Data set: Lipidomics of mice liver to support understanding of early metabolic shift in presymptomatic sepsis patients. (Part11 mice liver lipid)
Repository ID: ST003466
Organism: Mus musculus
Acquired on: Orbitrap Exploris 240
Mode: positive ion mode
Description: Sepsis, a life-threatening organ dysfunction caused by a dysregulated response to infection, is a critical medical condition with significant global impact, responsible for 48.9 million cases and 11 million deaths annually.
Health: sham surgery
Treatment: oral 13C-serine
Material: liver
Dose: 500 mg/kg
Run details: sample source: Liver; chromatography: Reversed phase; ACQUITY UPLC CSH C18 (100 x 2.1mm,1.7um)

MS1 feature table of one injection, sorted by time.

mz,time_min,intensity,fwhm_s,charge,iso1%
612.163,6.57,1.7e5,7,-,-
798.529,6.58,3.6e5,7,1,55
816.588,6.58,2.1e5,7,-,-
376.395,6.58,2.0e5,4,-,-
570.547,6.59,1.4e6,6,1,42
738.507,6.59,1.2e6,9,1,49
742.561,6.59,8.4e5,6,1,41
912.197,6.59,3.8e5,9,1,56
573.451,6.59,2.1e5,7,-,-
840.507,6.59,2.1e5,5,-,-
815.541,6.59,1.8e5,10,-,-
580.106,6.59,1.6e5,7,-,-
778.535,6.60,1.2e6,8,1,45
882.600,6.60,5.5e5,7,1,67
777.571,6.60,1.7e5,3,-,-
776.522,6.61,1.2e6,7,1,64
790.537,6.62,1.3e6,6,1,40
752.522,6.62,9.5e5,7,-,-
814.537,6.62,3.3e5,8,-,-
397.754,6.62,3.1e5,5,2,59
616.493,6.62,3.0e5,5,1,49
730.537,6.62,2.7e5,9,-,-
304.300,6.62,2.1e5,31,-,-
386.378,6.62,2.1e5,7,-,-
978.761,6.62,1.9e5,10,-,-
786.573,6.62,1.9e5,7,-,-
820.586,6.62,1.7e5,5,-,-
283.175,6.62,1.7e5,28,-,-
824.542,6.62,1.6e5,5,-,-
424.363,6.62,1.5e5,29,-,-
722.513,6.62,1.5e5,5,-,-
780.552,6.63,1.0e6,5,1,40
788.521,6.63,6.3e5,6,1,43
804.553,6.63,6.0e5,9,-,-
762.508,6.63,3.0e5,8,1,49
762.560,6.63,2.9e5,11,-,-
842.591,6.64,2.6e5,7,1,51
391.754,6.64,2.1e5,5,-,-
768.554,6.65,7.2e5,9,1,60
753.525,6.65,5.3e5,7,1,41
767.535,6.65,4.0e5,11,-,-
766.575,6.65,3.9e5,5,1,46
214.918,6.65,3.7e5,9,-,-
659.491,6.65,2.1e5,8,2,113
819.574,6.65,2.1e5,5,-,-
371.264,6.66,7.6e5,4,-,-
839.527,6.66,3.0e5,5,-,-
904.590,6.66,2.6e5,7,1,39
859.604,6.66,2.4e5,5,-,-
502.293,6.66,1.4e5,5,-,-
714.506,6.68,1.2e6,14,1,60
371.241,6.70,6.0e5,10,-,-
990.526,6.73,1.1e6,4,-,-
227.449,6.76,9.9e5,8,-,-
886.511,6.76,9.3e5,10,-,-
913.526,6.76,6.7e5,12,-,-
864.622,6.77,7.1e5,12,-,-
859.538,6.78,1.3e6,6,2,113
926.521,6.78,1.2e6,6,-,-
962.530,6.78,1.0e6,12,-,-
1270.814,6.80,1.4e6,4,-,-
201.639,6.80,1.1e6,7,-,-
1269.815,6.80,8.8e5,5,-,-
1233.340,6.80,8.1e5,5,-,-
958.510,6.81,1.2e6,5,-,-
891.023,6.81,9.4e5,5,-,-
862.047,6.81,8.0e5,8,-,-
963.534,6.82,7.9e5,4,-,-
893.533,6.82,7.6e5,6,-,-
830.055,6.83,1.1e6,4,-,-
860.541,6.83,7.4e5,9,-,-
990.526,6.85,8.9e5,5,-,-
965.541,6.85,5.6e5,3,-,-
723.535,6.86,2.8e5,5,-,-
865.625,6.87,4.4e5,3,-,-
1026.500,6.87,4.0e5,3,-,-
914.196,6.87,2.8e5,3,-,-
853.251,6.87,2.2e5,4,-,-
482.405,6.88,2.6e5,20,-,-
729.527,6.88,1.9e5,10,-,-
913.198,6.89,2.7e5,3,-,-
432.280,6.90,1.8e5,9,-,-
940.230,6.90,1.7e5,3,-,-
440.358,6.90,1.7e5,20,-,-
214.918,6.92,2.7e5,18,-,-
283.175,6.92,1.6e5,18,-,-
245.100,6.94,1.6e5,18,-,-
680.480,6.95,2.3e5,7,1,55
354.285,6.95,1.6e5,19,-,-
737.641,6.96,2.3e5,7,-,-
350.254,6.96,1.8e5,18,-,-
371.101,6.96,1.6e5,19,-,-
985.529,6.97,1.9e5,11,-,-
435.770,6.98,3.1e5,5,2,54
774.565,6.98,2.0e5,9,-,-
790.538,6.98,1.7e5,6,-,-
1016.541,6.98,1.6e5,8,1,83
986.216,6.98,1.6e5,10,-,-
1046.496,6.98,1.5e5,4,-,-
870.541,6.99,1.1e6,7,1,53
